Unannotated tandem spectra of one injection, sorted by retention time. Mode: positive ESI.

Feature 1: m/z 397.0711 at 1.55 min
strong (>30%): 192.0332 210.0441 236.0236 254.0336
medium (5-30%): 228.0542 327.1017 397.0691
weak (<5%): 56.9654 218.0125 254.1675

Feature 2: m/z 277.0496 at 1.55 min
strong (>30%): 192.0336 210.0440 236.0232 254.0339
medium (5-30%): 56.9654 228.0551 272.0466

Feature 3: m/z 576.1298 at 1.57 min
strong (>30%): 192.0333 210.0445 236.0234 254.0340 397.0723
medium (5-30%): 75.9491 327.1020 353.0810 415.0810

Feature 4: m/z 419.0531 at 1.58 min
strong (>30%): 258.0056 276.0152 419.0534
medium (5-30%): 322.9478
weak (<5%): 63.9988 64.0022 101.8962 175.0278 213.8280 285.9196

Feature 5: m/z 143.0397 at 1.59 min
strong (>30%): 84.9599 120.0237
medium (5-30%): 78.9972 97.0077 102.0130 102.9703
weak (<5%): 60.9870 120.9810

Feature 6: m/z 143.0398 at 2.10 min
strong (>30%): 120.0237
medium (5-30%): 78.9973 84.9599 97.0077 102.0131
weak (<5%): 60.9582 60.9869 102.9704

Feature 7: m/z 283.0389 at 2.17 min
strong (>30%): 237.0074 255.0183
medium (5-30%): 218.9974 242.9767
weak (<5%): 89.0599 223.0180 238.0110 238.0464 259.0390 260.0222

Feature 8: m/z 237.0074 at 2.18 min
strong (>30%): 237.0073
medium (5-30%): 67.1135 70.3572 75.5627 75.6685 83.1696 104.3394 115.6480 218.9962 231.5786

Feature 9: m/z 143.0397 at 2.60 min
strong (>30%): 120.0237
medium (5-30%): 78.9972 84.9598 97.0077 102.0131
weak (<5%): 60.9582 60.9869 79.0181 102.9703

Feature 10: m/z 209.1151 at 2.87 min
strong (>30%): 84.9599 209.1145
medium (5-30%): 102.9705 143.9970 186.9654
weak (<5%): 85.9635 125.9863 144.9997 149.0609 179.9778

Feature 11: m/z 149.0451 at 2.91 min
strong (>30%): 91.0577 149.0448
medium (5-30%): 75.0263 89.9400 107.9504 121.0288 122.0192 125.9609 130.0288 130.9662

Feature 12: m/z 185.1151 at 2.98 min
strong (>30%): 84.9599 185.1151
medium (5-30%): 102.9704 143.9965
weak (<5%): 120.9647 125.9863 162.0079

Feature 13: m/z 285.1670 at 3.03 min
strong (>30%): 285.1683
medium (5-30%): 107.0495 134.0609 152.0710 196.0805 211.0025 220.9040

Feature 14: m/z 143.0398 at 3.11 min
strong (>30%): 120.0237
medium (5-30%): 60.9581 78.9972 79.0181 84.9599 97.0077 102.0130
weak (<5%): 60.9869 88.0232 102.9704

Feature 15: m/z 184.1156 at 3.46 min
strong (>30%): 60.9582 84.9599 95.0160 161.0997
medium (5-30%): 77.0055 81.0701 93.0369 101.9842 143.9970 162.0071

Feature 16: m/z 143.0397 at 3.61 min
strong (>30%): 120.0237
medium (5-30%): 60.9581 78.9973 79.0181 84.9599 97.0077 102.0131
weak (<5%): 60.9869 88.0232 102.9705

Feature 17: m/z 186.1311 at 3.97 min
strong (>30%): 79.0215 84.9599 88.0217 93.0367 163.1154
medium (5-30%): 61.0108 74.0968 95.0159 98.9867 111.0423

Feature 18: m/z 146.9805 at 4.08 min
strong (>30%): 123.9645 124.0151
medium (5-30%): 64.9277 64.9551 97.0077 122.0197 123.0228 130.0294
weak (<5%): 105.0705 142.0261

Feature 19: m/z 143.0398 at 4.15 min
strong (>30%): 79.0181 120.0237
medium (5-30%): 60.9582 70.0129 78.9972 84.9599 88.0233 97.0077 102.0131
weak (<5%): 56.9653

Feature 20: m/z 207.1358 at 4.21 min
strong (>30%): 84.9598
medium (5-30%): 102.9703 125.9863 143.9969
weak (<5%): 120.9809

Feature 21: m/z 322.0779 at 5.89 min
strong (>30%): 299.0617
medium (5-30%): 281.0509 283.0307 300.0620
weak (<5%): 266.9993 284.0306

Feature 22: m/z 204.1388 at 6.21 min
strong (>30%): 113.9639 131.9745 204.1386
medium (5-30%): 72.9376 154.9904
weak (<5%): 56.9654 121.9578 139.9820

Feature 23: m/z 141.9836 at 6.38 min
strong (>30%): 79.0182 88.0234
medium (5-30%): 56.9654 60.9582 70.0130 118.9676 120.0238
weak (<5%): 59.9307 75.1000 97.0077

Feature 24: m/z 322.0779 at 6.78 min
strong (>30%): 299.0615
medium (5-30%): 281.0514 283.0298 300.0635
weak (<5%): 54.0032 75.9918 82.9729 99.9963 288.3208

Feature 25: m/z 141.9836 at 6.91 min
strong (>30%): 79.0182 88.0233 118.9675
medium (5-30%): 56.9654 59.9308 60.9582 70.0130 75.1001 120.0237
weak (<5%): 60.0449

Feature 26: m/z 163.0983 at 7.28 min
strong (>30%): 100.0244 113.9638 163.0980
medium (5-30%): 72.9375 82.0140 105.0337 118.0352 131.9748 140.0297 140.9727

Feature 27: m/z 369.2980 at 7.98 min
strong (>30%): 369.2987
medium (5-30%): 87.9591 151.0366 166.9656 207.7568 308.8288 324.3279

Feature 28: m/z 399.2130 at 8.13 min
strong (>30%): 57.0704 399.2120
medium (5-30%): 156.8606 199.0735 288.2914 311.2966 357.1995
weak (<5%): 53.9387

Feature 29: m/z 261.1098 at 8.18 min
strong (>30%): 261.1086
medium (5-30%): 54.2602 69.4049 118.5220 131.4629 137.4432

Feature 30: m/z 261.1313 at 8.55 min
strong (>30%): 261.1321
medium (5-30%): 58.0655
weak (<5%): 60.9606 90.9843

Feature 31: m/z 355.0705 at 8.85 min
strong (>30%): 73.0471 91.0575 95.0160 285.0093
medium (5-30%): 61.0109 79.0213 93.0368 117.0729 131.0885 355.0699

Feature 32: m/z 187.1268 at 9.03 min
strong (>30%): 88.0218 122.9645 123.9645 187.1243
medium (5-30%): 83.0859 128.0458 145.9801 146.0704 154.9540

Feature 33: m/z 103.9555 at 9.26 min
strong (>30%): 58.0657 61.0402 62.9296

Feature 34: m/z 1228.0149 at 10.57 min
strong (>30%): 281.2960 282.2792 309.3273 310.3099
medium (5-30%): 299.3077 327.3383 565.5691 699.2133 756.0123 1056.8988

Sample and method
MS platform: Q Exactive
Run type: standard
Method: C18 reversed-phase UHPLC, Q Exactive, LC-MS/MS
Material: Sigma chemical standard mixture
Study: ONR - Primary - Standards
Keywords: metabolomics, ONR, SEED, Standards
